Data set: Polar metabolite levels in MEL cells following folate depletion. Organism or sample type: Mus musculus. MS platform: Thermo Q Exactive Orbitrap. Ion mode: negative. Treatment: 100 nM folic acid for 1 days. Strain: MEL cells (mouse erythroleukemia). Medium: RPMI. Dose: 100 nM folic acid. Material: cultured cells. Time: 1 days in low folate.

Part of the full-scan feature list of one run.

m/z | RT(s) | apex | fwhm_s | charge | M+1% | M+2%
534.816 | 1169 | 8.3e4 | 7 | - | - | -
840.707 | 1171 | 5.1e5 | 10 | - | - | -
734.740 | 1171 | 3.2e5 | 9 | - | - | -
946.672 | 1171 | 2.1e5 | 10 | - | - | -
376.372 | 1171 | 1.0e5 | 6 | - | - | -
630.774 | 1171 | 8.2e4 | 9 | - | - | -
807.718 | 1171 | 7.6e4 | 7 | - | - | -
524.807 | 1171 | 7.1e4 | 10 | - | - | -
674.272 | 1171 | 6.3e4 | 7 | - | - | -
342.884 | 1172 | 2.5e5 | 13 | - | - | -
100.983 | 1172 | 1.8e5 | 10 | - | - | -
500.826 | 1172 | 1.8e5 | 11 | - | - | -
701.754 | 1172 | 1.7e5 | 6 | - | - | -
595.787 | 1172 | 1.7e5 | 6 | - | - | -
681.758 | 1172 | 1.6e5 | 6 | - | - | -
648.771 | 1172 | 1.5e5 | 6 | - | - | -
409.358 | 1172 | 1.5e5 | 13 | - | - | -
575.791 | 1172 | 1.2e5 | 7 | - | - | -
328.889 | 1172 | 8.4e4 | 12 | - | - | -
359.872 | 1172 | 7.6e4 | 7 | - | - | -
160.965 | 1172 | 7.4e4 | 16 | - | - | -
432.874 | 1172 | 6.9e4 | 12 | - | - | -
494.833 | 1172 | 5.0e4 | 7 | - | - | -
644.748 | 1174 | 3.0e5 | 7 | - | - | -
156.944 | 1174 | 2.5e5 | 24 | - | - | -
856.680 | 1174 | 2.2e5 | 7 | - | - | -
134.986 | 1174 | 2.0e5 | 33 | - | - | -
750.716 | 1174 | 1.7e5 | 9 | - | - | -
302.891 | 1174 | 1.2e5 | 17 | - | - | -
636.761 | 1174 | 1.1e5 | 6 | - | - | -
656.757 | 1174 | 9.7e4 | 6 | - | - | -
293.899 | 1174 | 9.4e4 | 13 | - | - | -
469.825 | 1174 | 8.1e4 | 7 | - | - | -
684.742 | 1174 | 7.9e4 | 7 | - | - | -
540.779 | 1174 | 7.5e4 | 7 | - | - | -
538.781 | 1175 | 4.9e5 | 9 | - | - | -
284.899 | 1175 | 3.4e5 | 12 | - | - | -
383.857 | 1175 | 2.9e5 | 9 | - | - | -
578.775 | 1175 | 2.9e5 | 9 | - | - | -
391.844 | 1175 | 1.4e5 | 7 | - | - | -
